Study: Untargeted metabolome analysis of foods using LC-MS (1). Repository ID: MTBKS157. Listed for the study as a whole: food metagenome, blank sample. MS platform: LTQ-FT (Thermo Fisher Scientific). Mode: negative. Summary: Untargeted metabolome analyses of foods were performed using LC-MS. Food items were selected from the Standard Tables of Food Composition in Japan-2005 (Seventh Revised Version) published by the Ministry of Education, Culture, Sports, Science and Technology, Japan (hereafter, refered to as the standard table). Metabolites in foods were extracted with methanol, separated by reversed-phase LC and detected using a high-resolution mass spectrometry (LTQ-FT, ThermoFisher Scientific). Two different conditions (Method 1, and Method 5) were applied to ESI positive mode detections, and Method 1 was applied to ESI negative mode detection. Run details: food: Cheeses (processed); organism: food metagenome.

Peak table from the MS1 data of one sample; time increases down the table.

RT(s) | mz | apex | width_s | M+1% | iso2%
2678 | 566.284 | 1.3e5 | 17 | 27 | -
2678 | 607.274 | 8.2e4 | 19 | 32 | -
2678 | 690.562 | 3.3e4 | 14 | - | -
2679 | 881.424 | 8.3e4 | 14 | 51 | 10
2679 | 1040.564 | 4.7e4 | 14 | 62 | -
2679 | 1026.991 | 4.5e4 | 12 | 124 | -
2679 | 873.385 | 3.6e4 | 17 | 35 | -
2679 | 1478.708 | 3.0e4 | 15 | - | -
2681 | 640.299 | 1.5e5 | 14 | 35 | -
2681 | 986.471 | 1.3e5 | 16 | 42 | 13
2681 | 785.384 | 4.4e4 | 16 | 42 | -
2681 | 1251.615 | 3.5e4 | 19 | 67 | 27
2681 | 613.833 | 3.2e4 | 12 | - | -
2681 | 799.421 | 3.1e4 | 14 | 40 | -
2681 | 717.295 | 2.7e4 | 18 | 42 | -
2683 | 618.234 | 5.9e4 | 18 | 37 | -
2683 | 905.442 | 5.4e4 | 13 | 40 | -
2683 | 1029.050 | 4.9e4 | 10 | 136 | -
2683 | 1017.008 | 3.2e4 | 16 | 112 | -
2683 | 630.278 | 2.9e4 | 15 | 34 | -
2685 | 430.219 | 1.6e5 | 20 | 22 | -
2685 | 933.437 | 7.3e4 | 15 | 53 | 14
2685 | 891.426 | 4.8e4 | 11 | 46 | -
2685 | 1153.535 | 3.8e4 | 11 | 61 | 24
2685 | 1021.456 | 3.2e4 | 12 | 49 | -
2687 | 681.841 | 1.6e5 | 11 | - | -
2687 | 1365.626 | 8.8e4 | 8 | 18 | -
2687 | 1001.580 | 5.3e4 | 13 | 51 | -
2687 | 1044.034 | 2.6e4 | 18 | 132 | -
2689 | 543.294 | 9.6e4 | 15 | 26 | -
2689 | 887.452 | 7.2e4 | 15 | 53 | 14
2689 | 613.811 | 3.9e4 | 10 | - | -
2689 | 690.535 | 3.7e4 | 10 | - | -
2689 | 789.180 | 2.7e4 | 10 | - | -
2691 | 599.341 | 5.7e4 | 15 | 29 | -
2691 | 699.393 | 4.2e4 | 15 | 37 | -
2691 | 698.409 | 3.7e4 | 15 | 35 | -
2691 | 771.414 | 2.7e4 | 14 | - | -
2692 | 1423.660 | 1.7e5 | 10 | 84 | 40
2692 | 1235.590 | 5.1e4 | 16 | 67 | 29
2692 | 690.549 | 3.5e4 | 22 | - | -
2692 | 469.230 | 3.3e4 | 14 | - | -
2694 | 875.431 | 4.3e4 | 14 | 50 | -
2694 | 690.573 | 4.2e4 | 5 | - | -
2694 | 1287.145 | 4.2e4 | 12 | 170 | -
2694 | 789.221 | 2.7e4 | 10 | - | -
2697 | 778.908 | 9.4e4 | 12 | 71 | -
2697 | 930.531 | 5.9e4 | 12 | 61 | 18
2697 | 983.458 | 4.3e4 | 20 | 45 | -
2699 | 681.382 | 1.6e5 | 15 | - | -
2699 | 693.325 | 1.0e5 | 18 | 33 | -
2699 | 711.370 | 5.7e4 | 14 | 83 | -
2699 | 1180.052 | 5.1e4 | 14 | 110 | -
2699 | 1000.481 | 3.1e4 | 15 | 37 | -
2701 | 1047.043 | 1.2e5 | 15 | 116 | -
2701 | 695.304 | 5.9e4 | 17 | 35 | -
2701 | 187.007 | 2.6e4 | 27 | - | -
2703 | 528.202 | 6.7e4 | 24 | 33 | -
2703 | 785.303 | 5.0e4 | 15 | 41 | -
2703 | 1155.586 | 3.3e4 | 12 | 70 | -
2703 | 790.927 | 2.9e4 | 8 | 56 | -
2704 | 613.823 | 3.3e4 | 5 | - | -
2706 | 1130.621 | 5.4e4 | 12 | 72 | 19
2706 | 1375.780 | 3.7e4 | 12 | 91 | 36
2706 | 187.007 | 2.8e4 | 33 | - | -
2706 | 1160.597 | 2.7e4 | 10 | - | -
2706 | 1187.559 | 2.7e4 | 10 | 119 | -
2709 | 1211.568 | 8.5e4 | 14 | 62 | 22
2709 | 969.508 | 3.2e4 | 20 | 55 | -
2709 | 789.202 | 2.5e4 | 28 | - | -
2711 | 1188.628 | 1.6e5 | 16 | 63 | 24
2711 | 1023.515 | 4.1e4 | 13 | 53 | -
2713 | 1286.580 | 1.3e5 | 18 | 64 | 24
2713 | 933.470 | 1.1e5 | 13 | 51 | 13
2714 | 626.320 | 6.2e4 | 13 | 36 | -
2714 | 1164.583 | 4.3e4 | 13 | 53 | 23
2714 | 299.161 | 3.0e4 | 26 | - | -
2714 | 1041.612 | 2.6e4 | 15 | 49 | -
2716 | 403.172 | 1.1e5 | 23 | - | -
2716 | 986.985 | 9.8e4 | 13 | 94 | -
2716 | 885.941 | 2.7e4 | 11 | 91 | -
2718 | 1142.571 | 5.8e4 | 15 | 51 | 18
2718 | 1093.571 | 3.3e4 | 13 | 142 | -
2720 | 866.500 | 5.4e4 | 15 | 40 | -
2720 | 1251.615 | 4.8e4 | 16 | 63 | 30
2720 | 323.161 | 2.7e4 | 12 | - | -
2720 | 424.948 | 2.7e4 | 9 | - | -
2722 | 1048.555 | 1.5e5 | 21 | 122 | -
2722 | 1107.560 | 7.5e4 | 13 | 62 | 17
2722 | 1309.056 | 7.2e4 | 11 | - | -
2722 | 1401.618 | 5.2e4 | 7 | 167 | -
2722 | 958.473 | 3.5e4 | 13 | 55 | -
2722 | 1066.544 | 2.7e4 | 21 | 144 | -
2722 | 1319.106 | 2.5e4 | 7 | - | -
2724 | 995.527 | 1.1e5 | 12 | 49 | 8
2724 | 648.325 | 9.6e4 | 16 | 36 | -
2724 | 613.815 | 5.5e4 | 27 | - | -
2724 | 789.182 | 4.0e4 | 27 | - | -
2724 | 404.176 | 2.7e4 | 25 | - | -
2724 | 394.595 | 2.6e4 | 16 | - | -
2725 | 1015.550 | 5.9e4 | 14 | 68 | -
2725 | 1039.492 | 5.3e4 | 15 | 72 | 25
2725 | 913.397 | 4.7e4 | 24 | 52 | -
2725 | 981.487 | 4.1e4 | 17 | 58 | -
2725 | 995.469 | 4.0e4 | 12 | 40 | -
2725 | 552.435 | 3.4e4 | 16 | - | -
2725 | 941.497 | 3.3e4 | 12 | 56 | -
2725 | 394.600 | 3.1e4 | 24 | - | -
2725 | 424.954 | 2.8e4 | 8 | - | -
2727 | 1149.682 | 1.5e5 | 13 | 71 | 22
2727 | 873.385 | 4.2e4 | 19 | - | -
2727 | 1121.573 | 2.7e4 | 8 | 54 | -
2727 | 1006.530 | 2.7e4 | 7 | 63 | -
2727 | 1309.028 | 2.6e4 | 14 | - | -
2727 | 1492.082 | 2.5e4 | 7 | - | -
2729 | 843.429 | 1.5e5 | 12 | 39 | 27
2729 | 1212.595 | 8.4e4 | 10 | 67 | 20
2729 | 690.529 | 6.1e4 | 8 | - | -
2729 | 613.805 | 5.4e4 | 8 | - | -
2729 | 897.485 | 4.6e4 | 15 | 46 | -
2729 | 870.449 | 4.6e4 | 13 | - | -
2729 | 952.000 | 4.5e4 | 11 | 74 | -
2729 | 1415.652 | 3.9e4 | 13 | 170 | -
2729 | 552.427 | 3.7e4 | 8 | - | -
2731 | 807.429 | 1.2e5 | 12 | 48 | 11
2731 | 1348.217 | 1.2e5 | 10 | 153 | -
2731 | 613.825 | 6.2e4 | 11 | - | -
2731 | 1050.475 | 5.8e4 | 17 | 46 | -
2731 | 1356.231 | 5.8e4 | 8 | 178 | -
2731 | 1050.584 | 4.9e4 | 14 | 47 | 18
2731 | 552.443 | 3.8e4 | 24 | - | -
2731 | 424.959 | 3.3e4 | 19 | - | -
2731 | 394.605 | 3.1e4 | 12 | - | -
2732 | 1454.773 | 7.3e4 | 12 | 174 | -
2732 | 690.549 | 5.8e4 | 28 | - | -
2732 | 789.196 | 4.5e4 | 19 | - | -
2732 | 1051.577 | 3.7e4 | 14 | 24 | -
2732 | 1368.738 | 3.1e4 | 21 | - | -
2734 | 690.541 | 5.9e4 | 23 | - | -
2734 | 1163.625 | 3.4e4 | 12 | 158 | -
2734 | 210.114 | 3.1e4 | 14 | - | -
2735 | 1064.011 | 1.2e5 | 12 | 155 | -
2735 | 1270.664 | 1.1e5 | 23 | - | -
2735 | 1276.711 | 9.3e4 | 10 | 77 | 24
2735 | 1086.515 | 6.1e4 | 16 | 62 | 37
2735 | 942.471 | 4.5e4 | 10 | 78 | -
2735 | 684.310 | 4.1e4 | 18 | 31 | -
2735 | 1113.534 | 2.9e4 | 16 | 62 | -
2735 | 789.209 | 2.7e4 | 7 | - | -
2735 | 1050.459 | 2.6e4 | 14 | 57 | -
2737 | 1285.169 | 7.0e4 | 9 | 120 | -
2737 | 843.463 | 4.6e4 | 19 | 41 | -
2737 | 798.358 | 3.0e4 | 30 | - | -
2739 | 1292.574 | 1.0e5 | 9 | 69 | 29
2739 | 1391.240 | 6.3e4 | 19 | 169 | -
2739 | 1362.716 | 4.5e4 | 12 | 146 | -
2739 | 1411.755 | 4.0e4 | 18 | 138 | -
2739 | 747.369 | 3.6e4 | 12 | 30 | -
2739 | 1369.239 | 2.7e4 | 16 | - | -
2739 | 1179.582 | 2.5e4 | 11 | 61 | -
2741 | 538.240 | 1.1e5 | 14 | - | -
2741 | 827.452 | 7.2e4 | 14 | 39 | -
2741 | 728.384 | 5.0e4 | 16 | 42 | -
2741 | 645.782 | 4.1e4 | 12 | 79 | -
2743 | 1385.720 | 1.7e5 | 16 | 168 | -
2743 | 1092.657 | 5.2e4 | 11 | 67 | 31
2743 | 995.544 | 4.2e4 | 14 | 58 | -
2743 | 786.391 | 3.7e4 | 11 | 80 | -
2743 | 940.491 | 3.3e4 | 13 | - | -
2745 | 1269.660 | 1.4e5 | 19 | - | -
2745 | 1074.524 | 1.1e5 | 13 | 129 | -
2745 | 1271.666 | 3.9e4 | 21 | - | -
2745 | 613.832 | 3.1e4 | 24 | - | -
2746 | 1052.025 | 6.4e4 | 12 | 36 | -
2746 | 570.351 | 4.3e4 | 14 | 32 | -
2746 | 558.315 | 2.9e4 | 12 | - | -
2748 | 1163.530 | 9.2e4 | 14 | 53 | 21
2750 | 505.278 | 1.2e5 | 14 | 23 | -
2750 | 949.446 | 5.4e4 | 22 | 56 | 19
2750 | 972.542 | 4.8e4 | 12 | 49 | 26
2750 | 993.517 | 3.2e4 | 12 | 93 | -
2751 | 768.358 | 1.5e5 | 16 | 39 | 8
2751 | 690.583 | 3.3e4 | 9 | - | -
2751 | 613.851 | 3.2e4 | 7 | - | -
2751 | 642.264 | 2.6e4 | 17 | 37 | -
2753 | 1405.753 | 6.1e4 | 9 | 47 | -
2753 | 667.852 | 4.9e4 | 13 | - | -
2753 | 1427.701 | 2.6e4 | 11 | 73 | 50
2753 | 1136.605 | 2.6e4 | 9 | 128 | -
2753 | 1406.255 | 2.5e4 | 7 | 115 | -
2755 | 972.472 | 1.6e5 | 13 | 45 | 28
2755 | 982.500 | 1.0e5 | 11 | 53 | 14
2755 | 999.492 | 5.0e4 | 13 | 46 | -
2755 | 925.537 | 3.8e4 | 11 | 57 | -
2756 | 903.464 | 1.4e5 | 15 | 49 | 15
2756 | 952.536 | 5.6e4 | 13 | 54 | 13
2758 | 1130.622 | 1.0e5 | 11 | 57 | 20
2758 | 1075.552 | 7.9e4 | 13 | 122 | -
2758 | 914.548 | 6.1e4 | 15 | 42 | 12
2758 | 859.433 | 5.1e4 | 15 | 46 | -
2758 | 971.493 | 5.0e4 | 11 | - | -
2758 | 1286.170 | 4.3e4 | 19 | 139 | -
2758 | 1263.168 | 3.6e4 | 17 | 125 | -
2758 | 674.289 | 3.3e4 | 22 | 31 | -
2760 | 613.799 | 2.6e4 | 14 | - | -
2762 | 985.482 | 4.3e4 | 14 | 50 | -
2764 | 542.283 | 1.0e5 | 16 | 24 | -
2764 | 1055.525 | 3.0e4 | 14 | 59 | -
2766 | 655.382 | 9.5e4 | 19 | 36 | 5
2766 | 1023.552 | 3.6e4 | 16 | 58 | -
2766 | 797.388 | 3.2e4 | 14 | 41 | -
2766 | 1054.580 | 3.0e4 | 12 | 43 | 16
2769 | 1085.537 | 2.6e4 | 19 | 43 | 22
2770 | 1128.679 | 7.2e4 | 13 | 65 | 23
2772 | 866.499 | 3.9e4 | 13 | 39 | 9
2772 | 1025.531 | 2.7e4 | 11 | 108 | -
2774 | 873.384 | 8.3e4 | 17 | 36 | 8
2774 | 1220.649 | 4.7e4 | 13 | 71 | 30
2776 | 1029.508 | 1.6e5 | 11 | 47 | 14
2776 | 1242.723 | 3.4e4 | 13 | 60 | 22
2779 | 1206.632 | 2.7e4 | 11 | 73 | 87
2779 | 713.408 | 2.6e4 | 14 | 33 | -
2781 | 966.446 | 1.1e5 | 20 | 48 | 17
2781 | 770.409 | 8.5e4 | 14 | - | -
2781 | 1151.575 | 4.0e4 | 14 | 70 | 24
2781 | 1008.516 | 3.2e4 | 10 | 39 | -
2781 | 769.861 | 2.9e4 | 12 | 62 | -
2783 | 756.397 | 1.4e5 | 14 | 41 | 8
2783 | 939.953 | 4.2e4 | 19 | - | -
2783 | 633.325 | 3.3e4 | 15 | 43 | -
2783 | 805.362 | 2.7e4 | 19 | 45 | -
2783 | 1016.533 | 2.6e4 | 37 | 29 | -
2785 | 1105.095 | 1.5e5 | 19 | 139 | -
2788 | 636.286 | 3.2e4 | 20 | - | -
2788 | 789.204 | 2.8e4 | 27 | - | -
2790 | 613.835 | 4.4e4 | 16 | - | -
2793 | 1148.612 | 1.5e5 | 18 | 137 | -
2793 | 1180.573 | 6.3e4 | 19 | 60 | 29
2793 | 900.483 | 4.9e4 | 13 | 39 | -
2793 | 1015.529 | 4.8e4 | 37 | - | -
2793 | 1408.730 | 3.6e4 | 13 | 74 | 34
2793 | 1193.622 | 3.1e4 | 15 | 116 | -
2797 | 1188.124 | 3.6e4 | 17 | 132 | -
2797 | 819.426 | 3.1e4 | 20 | 37 | -
2797 | 937.479 | 3.1e4 | 18 | 55 | -
2798 | 1231.640 | 1.3e5 | 12 | 133 | -
2798 | 816.381 | 5.2e4 | 13 | 94 | -
2798 | 1312.663 | 3.2e4 | 16 | 81 | 40
2798 | 702.319 | 2.9e4 | 14 | - | -
2800 | 1373.725 | 7.3e4 | 16 | 70 | 32
2801 | 655.367 | 6.0e4 | 16 | 32 | -
2801 | 1263.638 | 3.7e4 | 12 | 74 | 22
2801 | 1267.162 | 3.5e4 | 14 | 125 | -
2801 | 631.315 | 2.8e4 | 11 | 62 | -
2801 | 873.403 | 2.6e4 | 16 | 59 | -
2804 | 900.520 | 3.9e4 | 14 | 54 | -
2804 | 690.535 | 3.7e4 | 8 | - | -
2804 | 613.810 | 3.5e4 | 17 | - | -
2806 | 939.453 | 8.6e4 | 12 | 129 | -
2806 | 842.452 | 4.9e4 | 14 | - | -
2806 | 1249.598 | 2.8e4 | 14 | 59 | 22
2806 | 789.170 | 2.6e4 | 15 | - | -
2807 | 1088.581 | 1.3e5 | 11 | 58 | 23
2807 | 784.437 | 4.6e4 | 12 | 39 | -
2809 | 558.278 | 5.2e4 | 14 | 29 | -
2809 | 1316.647 | 3.3e4 | 22 | 59 | -
2811 | 1245.080 | 3.8e4 | 11 | 127 | -
2812 | 1225.582 | 4.7e4 | 12 | 68 | 25
2812 | 690.518 | 4.5e4 | 12 | - | -
2812 | 613.796 | 4.1e4 | 17 | - | -
2812 | 552.418 | 2.9e4 | 15 | - | -
2814 | 789.403 | 7.4e4 | 22 | 23 | -
2814 | 918.438 | 7.0e4 | 11 | 50 | 14
2814 | 1138.604 | 3.4e4 | 11 | 57 | -
2815 | 236.093 | 1.5e5 | 19 | 11 | -
2815 | 690.541 | 4.1e4 | 17 | - | -
2815 | 613.816 | 4.0e4 | 10 | - | -
2815 | 552.438 | 2.6e4 | 25 | - | -
2817 | 1339.727 | 6.2e4 | 11 | 81 | 23
2817 | 936.969 | 3.1e4 | 15 | 86 | -
2817 | 1103.586 | 2.7e4 | 11 | 29 | -
2817 | 1067.998 | 2.7e4 | 10 | 130 | -
2818 | 983.457 | 1.3e5 | 10 | 49 | 12
2818 | 1103.129 | 5.3e4 | 11 | - | -
2818 | 774.410 | 4.0e4 | 13 | 113 | -
2818 | 1326.227 | 3.3e4 | 11 | 148 | -
2818 | 473.193 | 3.1e4 | 19 | 26 | -
2818 | 912.420 | 2.9e4 | 13 | 66 | -
2820 | 959.972 | 2.9e4 | 15 | 147 | -
2820 | 891.426 | 2.6e4 | 15 | 60 | -
2823 | 760.305 | 4.1e4 | 24 | 41 | -
2823 | 1048.470 | 3.8e4 | 20 | - | -
2823 | 690.560 | 3.5e4 | 15 | - | -
2825 | 831.456 | 4.5e4 | 9 | 69 | -
2825 | 613.834 | 3.4e4 | 12 | - | -
2825 | 1300.624 | 2.9e4 | 11 | 34 | -
2827 | 888.454 | 1.1e5 | 13 | 103 | -
2827 | 861.416 | 7.1e4 | 13 | 49 | 13
2829 | 807.430 | 3.9e4 | 13 | 60 | -
2829 | 970.511 | 2.9e4 | 14 | 50 | -
2829 | 1312.662 | 2.6e4 | 13 | 167 | -
2831 | 897.462 | 8.0e4 | 16 | 124 | -
2831 | 1488.860 | 2.9e4 | 9 | 98 | -
2833 | 885.452 | 5.9e4 | 20 | 59 | -
2834 | 1141.670 | 2.8e4 | 14 | 54 | -
2836 | 160.882 | 3.4e4 | 7 | - | -
2838 | 834.401 | 1.6e5 | 15 | 37 | 12
2838 | 1375.738 | 6.9e4 | 15 | 77 | 38
2838 | 875.432 | 3.5e4 | 13 | 49 | -
2838 | 900.486 | 3.1e4 | 14 | 47 | -
2839 | 893.491 | 1.0e5 | 15 | 44 | -
2839 | 698.410 | 8.2e4 | 11 | 37 | -
2839 | 750.211 | 4.4e4 | 110 | - | -
2839 | 748.649 | 3.4e4 | 112 | - | -
2839 | 613.837 | 3.3e4 | 13 | - | -
2839 | 789.211 | 3.0e4 | 9 | - | -
2841 | 790.383 | 8.0e4 | 15 | 37 | -
2841 | 562.956 | 5.6e4 | 108 | - | -
2841 | 614.745 | 4.6e4 | 110 | - | -
2841 | 1179.579 | 2.6e4 | 13 | 78 | -
2843 | 805.419 | 6.4e4 | 20 | 20 | -
2843 | 517.719 | 5.2e4 | 110 | - | -
2843 | 804.438 | 4.6e4 | 19 | 35 | 28
2843 | 805.349 | 3.9e4 | 20 | 26 | -
2843 | 612.650 | 3.9e4 | 111 | - | -
2843 | 1120.623 | 3.9e4 | 58 | - | -
2843 | 613.848 | 3.7e4 | 10 | - | -
2843 | 690.577 | 3.5e4 | 17 | - | -
2843 | 804.466 | 2.9e4 | 19 | 50 | -
2843 | 1122.372 | 2.8e4 | 57 | - | -
2843 | 789.228 | 2.6e4 | 15 | - | -
2843 | 560.761 | 2.6e4 | 90 | - | -
2846 | 160.882 | 7.4e4 | 17 | - | -
2846 | 805.373 | 6.9e4 | 20 | 72 | 20
2846 | 962.254 | 5.5e4 | 104 | - | -
2846 | 964.836 | 5.5e4 | 112 | - | -
2846 | 843.104 | 5.4e4 | 112 | - | -
2846 | 561.199 | 4.4e4 | 106 | - | -
2846 | 563.839 | 4.2e4 | 104 | - | -
2846 | 959.686 | 4.0e4 | 108 | - | -
2846 | 673.225 | 3.9e4 | 102 | - | -
2846 | 747.093 | 3.9e4 | 112 | - | -
2846 | 1127.653 | 3.7e4 | 55 | - | -
2846 | 1124.127 | 3.5e4 | 60 | - | -
2846 | 560.324 | 3.5e4 | 112 | - | -
2846 | 161.083 | 3.1e4 | 19 | - | -
2846 | 1125.887 | 2.7e4 | 50 | - | -
2848 | 933.439 | 3.2e4 | 20 | 55 | -
2848 | 804.474 | 2.7e4 | 19 | 42 | -
2848 | 552.435 | 2.6e4 | 27 | - | -
2850 | 424.957 | 2.6e4 | 20 | - | -
2850 | 394.606 | 2.6e4 | 58 | - | -
2852 | 613.819 | 4.5e4 | 46 | - | -
2852 | 1364.713 | 3.9e4 | 13 | - | -
2853 | 1235.648 | 3.5e4 | 14 | 62 | 22
2853 | 1009.542 | 3.2e4 | 13 | 52 | -
2856 | 861.449 | 5.2e4 | 11 | 49 | -
2858 | 390.240 | 4.3e4 | 14 | 22 | -
2858 | 884.453 | 3.8e4 | 11 | 102 | -
2858 | 876.436 | 3.0e4 | 12 | 55 | -
2858 | 1407.841 | 2.9e4 | 9 | 71 | -
2858 | 861.952 | 2.7e4 | 13 | 95 | -
2858 | 781.488 | 2.6e4 | 11 | - | -
2859 | 1037.591 | 6.5e4 | 12 | 78 | 27
2859 | 1320.662 | 4.2e4 | 11 | 64 | -
2859 | 613.845 | 3.9e4 | 9 | - | -
2859 | 733.357 | 2.6e4 | 12 | 33 | -
2859 | 552.459 | 2.5e4 | 11 | - | -
2861 | 1065.517 | 1.3e5 | 16 | 56 | 18
2861 | 903.463 | 8.2e4 | 14 | 57 | 13
2861 | 878.535 | 7.9e4 | 16 | 51 | 11
2863 | 908.547 | 1.2e5 | 14 | 45 | 14
2863 | 967.432 | 3.7e4 | 106 | - | -
2863 | 690.531 | 3.4e4 | 11 | - | -
2863 | 613.807 | 3.3e4 | 11 | - | -
2863 | 675.756 | 3.2e4 | 112 | - | -
2864 | 1201.673 | 1.6e5 | 13 | 62 | 24
2864 | 1154.542 | 9.1e4 | 18 | 63 | 17
2864 | 887.400 | 6.9e4 | 23 | 49 | 17
2864 | 967.997 | 4.9e4 | 13 | 111 | -
2864 | 690.540 | 4.6e4 | 10 | - | -
2864 | 552.432 | 3.0e4 | 8 | - | -
2864 | 1438.704 | 2.9e4 | 13 | 77 | -
2866 | 1392.236 | 1.5e5 | 12 | 42 | 6
2866 | 1184.609 | 1.4e5 | 13 | 66 | 23
2866 | 690.554 | 5.0e4 | 15 | - | -
2866 | 613.827 | 4.9e4 | 15 | - | -
2866 | 789.202 | 3.9e4 | 15 | - | -
2866 | 1381.051 | 3.0e4 | 15 | - | -
2866 | 424.961 | 2.7e4 | 27 | - | -
2866 | 919.421 | 2.6e4 | 13 | 36 | -
2867 | 552.445 | 3.3e4 | 53 | - | -
2869 | 1391.656 | 4.8e4 | 17 | 86 | 37
2871 | 1007.560 | 3.2e4 | 12 | 132 | -
2873 | 669.394 | 7.3e4 | 14 | 35 | -
2873 | 1420.785 | 5.5e4 | 14 | 81 | 32
2873 | 1211.612 | 2.6e4 | 20 | 51 | -
2875 | 917.478 | 4.2e4 | 14 | 50 | -
2877 | 613.847 | 3.2e4 | 7 | - | -
2880 | 1115.510 | 3.3e4 | 17 | 54 | -
